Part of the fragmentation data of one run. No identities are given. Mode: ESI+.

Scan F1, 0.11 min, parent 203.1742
pico 55.934 intens. 25, pico 69.070 intens. 36, pico 81.070 intens. 100, pico 91.054 intens. 32, pico 93.071 intens. 32
pico 95.086 intens. 31, pico 97.969 intens. 25, pico 105.070 intens. 49, pico 109.101 intens. 24, pico 119.086 intens. 38
pico 121.101 intens. 58, pico 128.951 intens. 20, pico 133.101 intens. 34, pico 145.101 intens. 23, pico 147.117 intens. 73
pico 161.132 intens. 33, pico 181.950 intens. 23, pico 184.969 intens. 25

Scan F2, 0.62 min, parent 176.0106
pico 72.987 intens. 4, pico 78.997 intens. 22, pico 88.982 intens. 6, pico 97.008 intens. 61, pico 97.969 intens. 5
pico 106.992 intens. 89, pico 116.976 intens. 69, pico 120.024 intens. 11, pico 125.003 intens. 100, pico 130.008 intens. 9
pico 131.974 intens. 4, pico 134.986 intens. 4, pico 139.017 intens. 4, pico 143.013 intens. 5, pico 148.019 intens. 35
pico 152.997 intens. 6, pico 158.002 intens. 7, pico 176.013 intens. 10

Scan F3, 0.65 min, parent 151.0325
pico 68.982 intens. 17, pico 86.993 intens. 63, pico 87.993 intens. 7, pico 88.990 intens. 7, pico 97.008 intens. 18
pico 100.024 intens. 7, pico 105.003 intens. 40, pico 106.004 intens. 7, pico 110.008 intens. 44, pico 114.988 intens. 55
pico 115.989 intens. 6, pico 118.035 intens. 17, pico 123.014 intens. 100, pico 124.015 intens. 11, pico 125.011 intens. 11
pico 128.019 intens. 35, pico 132.998 intens. 37, pico 146.029 intens. 50

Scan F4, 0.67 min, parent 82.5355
pico 58.997 intens. 14, pico 60.021 intens. 6, pico 71.029 intens. 28, pico 77.008 intens. 6, pico 80.034 intens. 100

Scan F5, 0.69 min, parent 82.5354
pico 53.013 intens. 4, pico 58.997 intens. 8, pico 71.029 intens. 26, pico 72.029 intens. 3, pico 77.008 intens. 6
pico 78.037 intens. 6, pico 80.035 intens. 100, pico 81.033 intens. 33

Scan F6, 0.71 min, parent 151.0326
pico 66.019 intens. 6, pico 68.982 intens. 44, pico 69.983 intens. 5, pico 82.014 intens. 23, pico 86.993 intens. 100
pico 87.994 intens. 10, pico 88.991 intens. 8, pico 100.025 intens. 14, pico 105.003 intens. 60, pico 106.005 intens. 6
pico 107.001 intens. 5, pico 110.009 intens. 17, pico 114.987 intens. 25, pico 118.035 intens. 11, pico 123.014 intens. 36
pico 128.019 intens. 17, pico 132.998 intens. 17, pico 146.030 intens. 21

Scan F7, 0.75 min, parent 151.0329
pico 68.982 intens. 9, pico 86.992 intens. 29, pico 87.993 intens. 4, pico 88.990 intens. 4, pico 100.024 intens. 3
pico 105.003 intens. 33, pico 110.009 intens. 13, pico 114.987 intens. 12, pico 118.035 intens. 20, pico 123.014 intens. 100
pico 124.015 intens. 13, pico 125.011 intens. 8, pico 128.019 intens. 16, pico 132.998 intens. 13, pico 141.051 intens. 9
pico 146.030 intens. 44, pico 147.031 intens. 6, pico 148.027 intens. 5

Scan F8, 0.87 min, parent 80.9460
pico 60.045 intens. 5, pico 61.010 intens. 18, pico 62.018 intens. 11, pico 63.997 intens. 100, pico 64.023 intens. 5
pico 65.000 intens. 8, pico 65.994 intens. 11, pico 79.021 intens. 37, pico 80.948 intens. 14

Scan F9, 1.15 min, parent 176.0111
pico 72.986 intens. 3, pico 78.997 intens. 11, pico 88.981 intens. 4, pico 97.008 intens. 44, pico 106.992 intens. 76
pico 110.009 intens. 4, pico 116.976 intens. 62, pico 120.024 intens. 9, pico 123.013 intens. 5, pico 125.002 intens. 100
pico 128.019 intens. 4, pico 130.007 intens. 7, pico 134.987 intens. 4, pico 143.013 intens. 4, pico 146.030 intens. 7
pico 148.019 intens. 30, pico 152.998 intens. 10, pico 176.014 intens. 4

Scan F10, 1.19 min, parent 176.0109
pico 72.986 intens. 6, pico 78.996 intens. 19, pico 88.981 intens. 4, pico 97.007 intens. 52, pico 106.992 intens. 94
pico 110.008 intens. 3, pico 116.976 intens. 68, pico 118.034 intens. 4, pico 120.023 intens. 12, pico 125.002 intens. 100
pico 130.008 intens. 10, pico 131.974 intens. 3, pico 134.988 intens. 6, pico 143.012 intens. 5, pico 146.030 intens. 5
pico 148.018 intens. 44, pico 158.003 intens. 7, pico 176.013 intens. 9

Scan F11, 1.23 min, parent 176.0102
pico 72.987 intens. 3, pico 78.997 intens. 14, pico 86.017 intens. 4, pico 88.981 intens. 5, pico 97.008 intens. 48
pico 106.992 intens. 74, pico 110.008 intens. 4, pico 116.976 intens. 58, pico 120.023 intens. 14, pico 125.002 intens. 100
pico 130.008 intens. 5, pico 143.012 intens. 4, pico 146.030 intens. 5, pico 148.018 intens. 37, pico 152.996 intens. 6
pico 158.003 intens. 6, pico 176.013 intens. 6

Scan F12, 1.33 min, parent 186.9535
pico 72.937 intens. 9, pico 84.960 intens. 100, pico 97.007 intens. 14, pico 106.993 intens. 12, pico 110.008 intens. 9
pico 116.976 intens. 10, pico 120.025 intens. 9, pico 121.007 intens. 16, pico 125.002 intens. 16, pico 130.991 intens. 18
pico 133.100 intens. 9, pico 138.992 intens. 52, pico 139.018 intens. 25, pico 148.019 intens. 9, pico 149.004 intens. 11
pico 162.006 intens. 21, pico 165.984 intens. 12, pico 167.013 intens. 10

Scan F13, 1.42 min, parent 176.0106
pico 72.986 intens. 4, pico 78.997 intens. 12, pico 88.982 intens. 5, pico 97.008 intens. 50, pico 106.992 intens. 88
pico 110.008 intens. 3, pico 116.976 intens. 67, pico 120.023 intens. 11, pico 125.002 intens. 100, pico 130.008 intens. 10
pico 139.018 intens. 3, pico 143.012 intens. 7, pico 146.030 intens. 6, pico 148.018 intens. 42, pico 152.998 intens. 4
pico 158.003 intens. 6, pico 171.034 intens. 3, pico 176.012 intens. 7

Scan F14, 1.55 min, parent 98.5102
pico 59.049 intens. 4, pico 62.930 intens. 4, pico 78.997 intens. 10, pico 97.008 intens. 100

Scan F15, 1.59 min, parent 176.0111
pico 63.002 intens. 4, pico 72.986 intens. 6, pico 78.997 intens. 18, pico 88.981 intens. 6, pico 97.008 intens. 62
pico 106.992 intens. 100, pico 116.976 intens. 79, pico 120.023 intens. 11, pico 125.002 intens. 100, pico 130.007 intens. 8
pico 134.986 intens. 5, pico 139.018 intens. 3, pico 143.013 intens. 5, pico 148.018 intens. 41, pico 152.998 intens. 7
pico 158.003 intens. 5, pico 171.035 intens. 4, pico 176.014 intens. 8

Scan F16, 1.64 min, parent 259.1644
pico 55.053 intens. 13, pico 82.945 intens. 10, pico 95.085 intens. 11, pico 109.102 intens. 20, pico 121.101 intens. 16
pico 130.007 intens. 16, pico 133.101 intens. 19, pico 146.962 intens. 11, pico 159.116 intens. 12, pico 174.987 intens. 12
pico 192.981 intens. 10, pico 196.963 intens. 12, pico 203.180 intens. 14, pico 212.932 intens. 15, pico 213.967 intens. 11
pico 234.952 intens. 24, pico 238.981 intens. 13, pico 259.167 intens. 100

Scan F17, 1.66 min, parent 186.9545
pico 84.960 intens. 100, pico 85.029 intens. 9, pico 97.007 intens. 8, pico 99.980 intens. 11, pico 116.974 intens. 9
pico 120.982 intens. 14, pico 121.008 intens. 9, pico 125.003 intens. 18, pico 138.992 intens. 45, pico 139.018 intens. 14
pico 143.996 intens. 8, pico 146.029 intens. 13, pico 156.974 intens. 8, pico 162.009 intens. 37, pico 166.958 intens. 11
pico 167.014 intens. 10, pico 174.983 intens. 9, pico 184.971 intens. 16

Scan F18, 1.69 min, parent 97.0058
pico 55.017 intens. 3, pico 55.023 intens. 3, pico 55.054 intens. 6, pico 56.965 intens. 4, pico 58.997 intens. 5
pico 60.958 intens. 3, pico 60.986 intens. 13, pico 67.054 intens. 7, pico 69.048 intens. 4, pico 77.039 intens. 3
pico 78.997 intens. 19, pico 79.042 intens. 27, pico 81.033 intens. 6, pico 95.018 intens. 8, pico 95.048 intens. 7
pico 95.063 intens. 4, pico 95.088 intens. 3, pico 97.007 intens. 100

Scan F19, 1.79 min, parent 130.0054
pico 56.964 intens. 17, pico 68.994 intens. 16, pico 72.936 intens. 15, pico 77.997 intens. 8, pico 87.004 intens. 66
pico 88.023 intens. 14, pico 90.947 intens. 16, pico 95.013 intens. 9, pico 96.009 intens. 100, pico 97.028 intens. 15
pico 105.014 intens. 9, pico 106.016 intens. 12, pico 107.011 intens. 9, pico 110.019 intens. 53, pico 113.964 intens. 58
pico 122.963 intens. 10, pico 126.968 intens. 9, pico 128.118 intens. 11

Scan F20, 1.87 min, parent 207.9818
pico 69.069 intens. 24, pico 81.070 intens. 45, pico 83.049 intens. 45, pico 84.960 intens. 33, pico 93.070 intens. 16
pico 95.086 intens. 22, pico 97.968 intens. 17, pico 123.080 intens. 100, pico 124.084 intens. 21, pico 131.975 intens. 25
pico 138.965 intens. 20, pico 138.991 intens. 22, pico 156.973 intens. 14, pico 159.969 intens. 20, pico 166.958 intens. 17
pico 174.985 intens. 40, pico 184.969 intens. 69, pico 189.164 intens. 16

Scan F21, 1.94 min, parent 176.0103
pico 72.986 intens. 6, pico 78.997 intens. 24, pico 88.981 intens. 3, pico 97.008 intens. 75, pico 97.969 intens. 3
pico 106.992 intens. 98, pico 116.976 intens. 80, pico 120.023 intens. 12, pico 125.003 intens. 100, pico 130.007 intens. 14
pico 134.986 intens. 3, pico 143.013 intens. 4, pico 148.018 intens. 39, pico 152.998 intens. 10, pico 158.003 intens. 5
pico 176.013 intens. 6

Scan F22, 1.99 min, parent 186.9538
pico 69.033 intens. 13, pico 84.960 intens. 100, pico 95.085 intens. 10, pico 116.972 intens. 8, pico 120.024 intens. 9
pico 120.981 intens. 18, pico 127.982 intens. 7, pico 137.989 intens. 8, pico 138.992 intens. 48, pico 139.017 intens. 13
pico 143.997 intens. 17, pico 148.018 intens. 13, pico 148.970 intens. 8, pico 156.975 intens. 13, pico 157.002 intens. 8
pico 162.007 intens. 27, pico 166.959 intens. 9, pico 184.974 intens. 11

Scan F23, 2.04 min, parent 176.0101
pico 63.002 intens. 3, pico 72.986 intens. 5, pico 78.997 intens. 23, pico 97.008 intens. 59, pico 106.992 intens. 100
pico 116.976 intens. 69, pico 120.024 intens. 7, pico 125.002 intens. 90, pico 130.007 intens. 8, pico 131.974 intens. 3
pico 134.987 intens. 5, pico 143.013 intens. 4, pico 148.018 intens. 33, pico 152.998 intens. 4, pico 158.002 intens. 5
pico 176.013 intens. 7

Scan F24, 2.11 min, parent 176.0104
pico 63.002 intens. 4, pico 72.986 intens. 5, pico 78.997 intens. 21, pico 88.981 intens. 6, pico 97.007 intens. 59
pico 97.969 intens. 3, pico 106.992 intens. 100, pico 116.976 intens. 72, pico 120.024 intens. 8, pico 125.002 intens. 81
pico 130.008 intens. 9, pico 134.987 intens. 4, pico 143.013 intens. 5, pico 148.018 intens. 33, pico 152.997 intens. 7
pico 158.003 intens. 5, pico 176.013 intens. 7

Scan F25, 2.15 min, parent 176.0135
pico 63.002 intens. 5, pico 72.986 intens. 5, pico 78.997 intens. 29, pico 86.018 intens. 3, pico 88.981 intens. 6
pico 97.008 intens. 76, pico 106.992 intens. 100, pico 116.976 intens. 74, pico 120.023 intens. 10, pico 125.002 intens. 92
pico 130.008 intens. 11, pico 134.987 intens. 5, pico 143.012 intens. 7, pico 148.018 intens. 48, pico 152.997 intens. 7
pico 158.003 intens. 5, pico 176.013 intens. 6

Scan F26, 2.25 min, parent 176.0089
pico 63.002 intens. 6, pico 72.986 intens. 8, pico 78.997 intens. 21, pico 88.981 intens. 7, pico 97.008 intens. 61
pico 97.969 intens. 4, pico 106.992 intens. 100, pico 116.976 intens. 83, pico 120.023 intens. 7, pico 125.002 intens. 93
pico 130.008 intens. 11, pico 134.987 intens. 5, pico 143.013 intens. 5, pico 148.018 intens. 38, pico 152.997 intens. 7
pico 158.003 intens. 4

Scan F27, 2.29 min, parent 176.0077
pico 63.002 intens. 3, pico 72.986 intens. 5, pico 78.997 intens. 24, pico 88.981 intens. 4, pico 97.008 intens. 58
pico 106.992 intens. 100, pico 116.976 intens. 76, pico 120.024 intens. 8, pico 125.002 intens. 86, pico 130.008 intens. 11
pico 134.987 intens. 5, pico 143.013 intens. 6, pico 148.019 intens. 30, pico 152.997 intens. 7, pico 158.003 intens. 5

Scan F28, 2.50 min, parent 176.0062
pico 63.002 intens. 6, pico 72.986 intens. 7, pico 78.997 intens. 30, pico 88.981 intens. 7, pico 97.008 intens. 61
pico 97.968 intens. 4, pico 106.992 intens. 100, pico 116.976 intens. 74, pico 120.023 intens. 8, pico 125.003 intens. 93
pico 130.008 intens. 8, pico 134.987 intens. 5, pico 143.013 intens. 3, pico 148.019 intens. 39, pico 152.998 intens. 7
pico 158.003 intens. 6

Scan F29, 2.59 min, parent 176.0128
pico 63.002 intens. 4, pico 72.986 intens. 8, pico 78.997 intens. 30, pico 88.981 intens. 5, pico 97.008 intens. 79
pico 97.969 intens. 4, pico 106.992 intens. 100, pico 116.976 intens. 80, pico 120.023 intens. 9, pico 125.003 intens. 92
pico 130.008 intens. 10, pico 134.987 intens. 4, pico 143.013 intens. 5, pico 148.018 intens. 46, pico 152.997 intens. 7
pico 158.003 intens. 5, pico 176.014 intens. 6

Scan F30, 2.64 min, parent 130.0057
pico 68.993 intens. 8, pico 72.937 intens. 11, pico 77.999 intens. 22, pico 84.081 intens. 7, pico 87.004 intens. 69
pico 88.004 intens. 7, pico 88.023 intens. 15, pico 90.948 intens. 10, pico 94.013 intens. 6, pico 96.009 intens. 100
pico 99.013 intens. 13, pico 105.015 intens. 19, pico 106.014 intens. 8, pico 108.959 intens. 14, pico 110.020 intens. 38
pico 113.963 intens. 55, pico 122.963 intens. 13, pico 128.118 intens. 7

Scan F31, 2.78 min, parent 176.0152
pico 63.002 intens. 8, pico 72.986 intens. 7, pico 78.997 intens. 32, pico 88.981 intens. 7, pico 97.008 intens. 78
pico 106.992 intens. 100, pico 116.976 intens. 85, pico 120.024 intens. 8, pico 125.002 intens. 87, pico 130.008 intens. 11
pico 134.987 intens. 3, pico 139.019 intens. 3, pico 143.013 intens. 5, pico 148.018 intens. 44, pico 152.997 intens. 7
pico 158.003 intens. 5, pico 176.013 intens. 7

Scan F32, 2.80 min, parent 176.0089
pico 63.002 intens. 4, pico 72.986 intens. 6, pico 78.997 intens. 29, pico 88.981 intens. 7, pico 97.008 intens. 67
pico 106.992 intens. 100, pico 116.976 intens. 80, pico 120.024 intens. 9, pico 125.003 intens. 90, pico 130.008 intens. 10
pico 134.988 intens. 4, pico 143.014 intens. 6, pico 148.019 intens. 39, pico 152.998 intens. 6, pico 158.003 intens. 6

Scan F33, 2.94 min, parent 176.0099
pico 63.002 intens. 6, pico 72.987 intens. 6, pico 78.997 intens. 29, pico 88.981 intens. 6, pico 97.008 intens. 66
pico 106.992 intens. 100, pico 116.976 intens. 77, pico 120.023 intens. 7, pico 125.002 intens. 93, pico 130.008 intens. 8
pico 134.986 intens. 4, pico 143.013 intens. 4, pico 148.018 intens. 35, pico 152.997 intens. 7, pico 158.002 intens. 6
pico 171.034 intens. 3, pico 176.013 intens. 7

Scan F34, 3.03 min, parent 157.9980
pico 56.942 intens. 22, pico 56.964 intens. 100, pico 58.065 intens. 64, pico 69.070 intens. 19, pico 72.937 intens. 16
pico 84.960 intens. 54, pico 97.008 intens. 42, pico 97.969 intens. 55, pico 97.991 intens. 17, pico 102.093 intens. 17
pico 106.992 intens. 38, pico 108.959 intens. 21, pico 113.964 intens. 18, pico 120.024 intens. 17, pico 125.003 intens. 29
pico 131.976 intens. 20, pico 138.992 intens. 28, pico 149.985 intens. 18

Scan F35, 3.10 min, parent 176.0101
pico 63.002 intens. 4, pico 72.986 intens. 10, pico 78.997 intens. 29, pico 88.981 intens. 3, pico 97.008 intens. 75
pico 97.968 intens. 4, pico 106.992 intens. 100, pico 116.976 intens. 86, pico 120.023 intens. 14, pico 125.003 intens. 94
pico 130.007 intens. 9, pico 134.986 intens. 4, pico 143.012 intens. 4, pico 146.030 intens. 3, pico 148.018 intens. 40
pico 152.998 intens. 9, pico 158.003 intens. 7, pico 176.014 intens. 10

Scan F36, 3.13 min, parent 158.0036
pico 56.942 intens. 20, pico 56.965 intens. 63, pico 58.065 intens. 100, pico 63.002 intens. 17, pico 67.055 intens. 12
pico 84.959 intens. 31, pico 85.065 intens. 14, pico 97.008 intens. 15, pico 97.969 intens. 26, pico 106.992 intens. 20
pico 108.959 intens. 11, pico 113.965 intens. 16, pico 116.975 intens. 13, pico 119.084 intens. 11, pico 125.003 intens. 24
pico 129.070 intens. 11, pico 131.975 intens. 43, pico 154.990 intens. 11

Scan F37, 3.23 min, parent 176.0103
pico 63.002 intens. 6, pico 72.986 intens. 7, pico 78.997 intens. 29, pico 88.981 intens. 6, pico 97.008 intens. 67
pico 106.992 intens. 100, pico 116.976 intens. 73, pico 120.024 intens. 8, pico 125.002 intens. 86, pico 130.007 intens. 9
pico 134.986 intens. 5, pico 139.019 intens. 3, pico 143.013 intens. 5, pico 148.019 intens. 32, pico 152.998 intens. 5
pico 158.003 intens. 5, pico 176.014 intens. 8

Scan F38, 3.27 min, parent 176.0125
pico 63.002 intens. 4, pico 72.986 intens. 4, pico 78.997 intens. 32, pico 88.981 intens. 4, pico 97.007 intens. 73
pico 106.992 intens. 100, pico 116.976 intens. 72, pico 120.023 intens. 11, pico 125.003 intens. 85, pico 130.007 intens. 11
pico 134.987 intens. 4, pico 143.013 intens. 4, pico 148.018 intens. 40, pico 152.997 intens. 8, pico 158.003 intens. 3
pico 176.013 intens. 6

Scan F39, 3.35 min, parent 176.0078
pico 63.002 intens. 5, pico 72.986 intens. 6, pico 78.997 intens. 25, pico 88.981 intens. 5, pico 97.008 intens. 63
pico 97.969 intens. 4, pico 106.992 intens. 100, pico 116.976 intens. 72, pico 120.023 intens. 6, pico 125.003 intens. 87
pico 130.008 intens. 11, pico 134.987 intens. 6, pico 143.013 intens. 4, pico 148.018 intens. 41, pico 152.997 intens. 8
pico 158.003 intens. 6

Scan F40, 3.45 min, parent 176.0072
pico 63.002 intens. 6, pico 72.986 intens. 7, pico 78.997 intens. 30, pico 88.982 intens. 6, pico 97.008 intens. 63
pico 106.992 intens. 100, pico 116.976 intens. 71, pico 120.023 intens. 8, pico 125.002 intens. 84, pico 130.008 intens. 11
pico 134.986 intens. 3, pico 148.018 intens. 33, pico 152.997 intens. 6, pico 158.003 intens. 6

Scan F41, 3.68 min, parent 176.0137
pico 63.002 intens. 3, pico 72.986 intens. 5, pico 78.997 intens. 27, pico 88.981 intens. 5, pico 97.008 intens. 62
pico 106.992 intens. 100, pico 116.976 intens. 72, pico 120.023 intens. 8, pico 125.002 intens. 82, pico 130.008 intens. 10
pico 134.987 intens. 4, pico 143.013 intens. 4, pico 148.019 intens. 32, pico 149.022 intens. 3, pico 152.998 intens. 7
pico 158.003 intens. 6, pico 176.014 intens. 6

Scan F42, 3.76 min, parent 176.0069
pico 63.002 intens. 6, pico 72.986 intens. 5, pico 78.997 intens. 23, pico 88.981 intens. 7, pico 97.008 intens. 58
pico 106.992 intens. 100, pico 116.976 intens. 78, pico 120.024 intens. 6, pico 125.002 intens. 82, pico 130.007 intens. 10
pico 134.987 intens. 5, pico 143.013 intens. 3, pico 148.019 intens. 29, pico 152.997 intens. 6, pico 158.003 intens. 6

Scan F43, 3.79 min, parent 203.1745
pico 55.934 intens. 31, pico 69.070 intens. 43, pico 81.070 intens. 93, pico 91.055 intens. 23, pico 93.070 intens. 31
pico 95.085 intens. 33, pico 105.070 intens. 81, pico 119.085 intens. 57, pico 121.101 intens. 50, pico 128.951 intens. 28
pico 133.100 intens. 34, pico 146.962 intens. 23, pico 147.117 intens. 100, pico 153.956 intens. 22, pico 160.126 intens. 23
pico 161.132 intens. 48, pico 174.985 intens. 30, pico 184.969 intens. 71

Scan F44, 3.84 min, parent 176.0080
pico 63.002 intens. 6, pico 72.986 intens. 6, pico 78.997 intens. 27, pico 88.982 intens. 6, pico 97.008 intens. 66
pico 106.992 intens. 100, pico 116.976 intens. 74, pico 120.023 intens. 9, pico 125.002 intens. 98, pico 130.008 intens. 8
pico 134.986 intens. 3, pico 143.013 intens. 4, pico 148.018 intens. 38, pico 152.997 intens. 7, pico 158.003 intens. 6

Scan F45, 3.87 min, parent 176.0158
pico 63.002 intens. 5, pico 72.986 intens. 5, pico 78.997 intens. 22, pico 88.981 intens. 4, pico 97.008 intens. 54
pico 106.992 intens. 100, pico 116.976 intens. 70, pico 120.023 intens. 6, pico 125.002 intens. 79, pico 130.008 intens. 7
pico 134.986 intens. 5, pico 143.013 intens. 5, pico 148.018 intens. 33, pico 152.997 intens. 8, pico 158.003 intens. 4
pico 176.014 intens. 6

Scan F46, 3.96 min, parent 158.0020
pico 56.942 intens. 27, pico 56.965 intens. 96, pico 58.065 intens. 100, pico 67.054 intens. 22, pico 72.080 intens. 15
pico 84.960 intens. 25, pico 97.008 intens. 28, pico 97.969 intens. 34, pico 97.991 intens. 13, pico 106.991 intens. 16
pico 108.959 intens. 18, pico 116.976 intens. 17, pico 120.023 intens. 13, pico 125.002 intens. 48, pico 131.975 intens. 22
pico 138.991 intens. 34, pico 154.964 intens. 18, pico 154.989 intens. 17

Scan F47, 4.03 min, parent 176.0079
pico 63.002 intens. 6, pico 72.986 intens. 7, pico 78.997 intens. 28, pico 88.981 intens. 6, pico 97.007 intens. 66
pico 106.992 intens. 100, pico 116.976 intens. 78, pico 120.023 intens. 9, pico 125.002 intens. 93, pico 130.008 intens. 12
pico 134.987 intens. 4, pico 143.013 intens. 4, pico 148.018 intens. 41, pico 152.997 intens. 7, pico 158.002 intens. 4

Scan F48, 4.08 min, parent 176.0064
pico 63.002 intens. 5, pico 72.986 intens. 6, pico 78.997 intens. 25, pico 88.981 intens. 5, pico 97.008 intens. 63
pico 97.968 intens. 4, pico 106.992 intens. 100, pico 116.976 intens. 85, pico 120.023 intens. 7, pico 125.002 intens. 87
pico 130.008 intens. 8, pico 134.986 intens. 5, pico 143.013 intens. 4, pico 148.018 intens. 36, pico 152.997 intens. 5
pico 158.003 intens. 7

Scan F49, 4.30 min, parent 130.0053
pico 56.964 intens. 7, pico 68.994 intens. 15, pico 72.936 intens. 9, pico 77.998 intens. 25, pico 82.996 intens. 8
pico 87.004 intens. 100, pico 88.004 intens. 7, pico 90.948 intens. 9, pico 96.009 intens. 84, pico 97.009 intens. 13
pico 97.028 intens. 12, pico 99.012 intens. 12, pico 105.015 intens. 10, pico 106.015 intens. 7, pico 110.020 intens. 43
pico 113.964 intens. 59, pico 122.964 intens. 25, pico 126.968 intens. 8

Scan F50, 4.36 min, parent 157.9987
pico 53.038 intens. 7, pico 56.965 intens. 79, pico 58.065 intens. 100, pico 69.069 intens. 7, pico 72.080 intens. 9
pico 81.070 intens. 9, pico 83.086 intens. 9, pico 84.960 intens. 13, pico 85.064 intens. 18, pico 90.948 intens. 9
pico 97.007 intens. 20, pico 104.031 intens. 9, pico 106.993 intens. 8, pico 116.976 intens. 33, pico 123.115 intens. 13
pico 125.002 intens. 41, pico 131.973 intens. 11, pico 138.992 intens. 10

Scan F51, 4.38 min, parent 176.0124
pico 63.002 intens. 8, pico 72.986 intens. 6, pico 78.997 intens. 25, pico 88.982 intens. 6, pico 97.007 intens. 72
pico 106.992 intens. 100, pico 116.976 intens. 69, pico 120.023 intens. 8, pico 125.002 intens. 80, pico 130.008 intens. 10
pico 134.986 intens. 5, pico 143.013 intens. 5, pico 148.019 intens. 40, pico 152.997 intens. 5, pico 158.003 intens. 6
pico 176.013 intens. 8

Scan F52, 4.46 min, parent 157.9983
pico 56.964 intens. 94, pico 57.070 intens. 16, pico 58.065 intens. 100, pico 72.080 intens. 13, pico 81.071 intens. 11
pico 95.086 intens. 12, pico 97.007 intens. 52, pico 97.969 intens. 27, pico 97.991 intens. 14, pico 106.991 intens. 16
pico 113.035 intens. 11, pico 116.978 intens. 11, pico 125.003 intens. 32, pico 126.969 intens. 22, pico 131.974 intens. 22
pico 148.018 intens. 16, pico 154.964 intens. 11, pico 154.989 intens. 17

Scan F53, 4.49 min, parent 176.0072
pico 63.001 intens. 6, pico 72.986 intens. 5, pico 78.997 intens. 28, pico 86.018 intens. 3, pico 88.981 intens. 6
pico 91.055 intens. 3, pico 97.008 intens. 65, pico 106.992 intens. 100, pico 116.976 intens. 80, pico 120.024 intens. 9
pico 125.003 intens. 87, pico 130.007 intens. 9, pico 134.987 intens. 6, pico 139.018 intens. 3, pico 143.013 intens. 4
pico 148.019 intens. 32, pico 152.997 intens. 7, pico 158.003 intens. 7

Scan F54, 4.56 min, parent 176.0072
pico 63.002 intens. 5, pico 72.986 intens. 6, pico 78.997 intens. 30, pico 88.982 intens. 6, pico 97.008 intens. 59
pico 106.992 intens. 100, pico 116.976 intens. 77, pico 120.024 intens. 6, pico 125.002 intens. 83, pico 130.008 intens. 12
pico 134.987 intens. 4, pico 139.017 intens. 3, pico 143.012 intens. 5, pico 148.018 intens. 37, pico 152.997 intens. 8
pico 158.003 intens. 5

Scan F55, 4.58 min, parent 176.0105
pico 63.002 intens. 5, pico 72.987 intens. 5, pico 78.997 intens. 26, pico 88.981 intens. 7, pico 97.008 intens. 57
pico 106.992 intens. 100, pico 116.976 intens. 82, pico 120.023 intens. 9, pico 125.002 intens. 80, pico 130.008 intens. 11
pico 134.987 intens. 4, pico 143.013 intens. 6, pico 148.018 intens. 33, pico 152.997 intens. 5, pico 158.002 intens. 6
pico 171.034 intens. 3, pico 176.013 intens. 8

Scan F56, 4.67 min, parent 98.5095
pico 55.059 intens. 6, pico 56.965 intens. 12, pico 59.031 intens. 5, pico 59.049 intens. 12, pico 60.045 intens. 8
pico 71.049 intens. 6, pico 78.997 intens. 8, pico 83.085 intens. 5, pico 88.996 intens. 10, pico 97.008 intens. 100

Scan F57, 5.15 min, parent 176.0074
pico 72.986 intens. 6, pico 78.997 intens. 30, pico 86.018 intens. 3, pico 88.982 intens. 7, pico 97.008 intens. 67
pico 106.992 intens. 100, pico 116.976 intens. 76, pico 120.024 intens. 7, pico 125.002 intens. 84, pico 130.008 intens. 11
pico 134.986 intens. 5, pico 139.018 intens. 4, pico 143.013 intens. 5, pico 148.018 intens. 39, pico 152.997 intens. 6
pico 158.003 intens. 6

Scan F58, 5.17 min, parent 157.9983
pico 56.965 intens. 99, pico 57.070 intens. 13, pico 58.065 intens. 100, pico 63.003 intens. 16, pico 83.049 intens. 11
pico 85.063 intens. 25, pico 95.086 intens. 16, pico 97.008 intens. 42, pico 97.969 intens. 13, pico 106.993 intens. 15
pico 108.958 intens. 17, pico 116.976 intens. 20, pico 120.023 intens. 11, pico 125.003 intens. 42, pico 131.973 intens. 13
pico 133.974 intens. 16, pico 134.013 intens. 14, pico 156.079 intens. 26

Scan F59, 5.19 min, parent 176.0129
pico 63.002 intens. 7, pico 72.986 intens. 6, pico 78.997 intens. 26, pico 88.982 intens. 5, pico 97.008 intens. 59
pico 106.992 intens. 100, pico 116.976 intens. 76, pico 120.024 intens. 10, pico 125.003 intens. 77, pico 130.008 intens. 11
pico 134.987 intens. 6, pico 143.014 intens. 4, pico 148.019 intens. 33, pico 152.997 intens. 5, pico 158.003 intens. 7
pico 176.014 intens. 7

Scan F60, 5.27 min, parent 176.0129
pico 63.002 intens. 6, pico 72.986 intens. 4, pico 78.997 intens. 27, pico 88.981 intens. 5, pico 97.008 intens. 68
pico 106.992 intens. 100, pico 116.976 intens. 75, pico 120.024 intens. 8, pico 125.002 intens. 79, pico 130.008 intens. 9
pico 134.987 intens. 5, pico 139.018 intens. 3, pico 143.014 intens. 4, pico 148.018 intens. 44, pico 152.997 intens. 7
pico 158.002 intens. 6, pico 176.013 intens. 9

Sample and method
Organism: Taonia atomaria
MS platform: LCMS q-TOF
Material: thallus surface
Extract: methanol surface dip (5 s)
Project: Taonia atomaria intrathallE project LCMS pos
Repository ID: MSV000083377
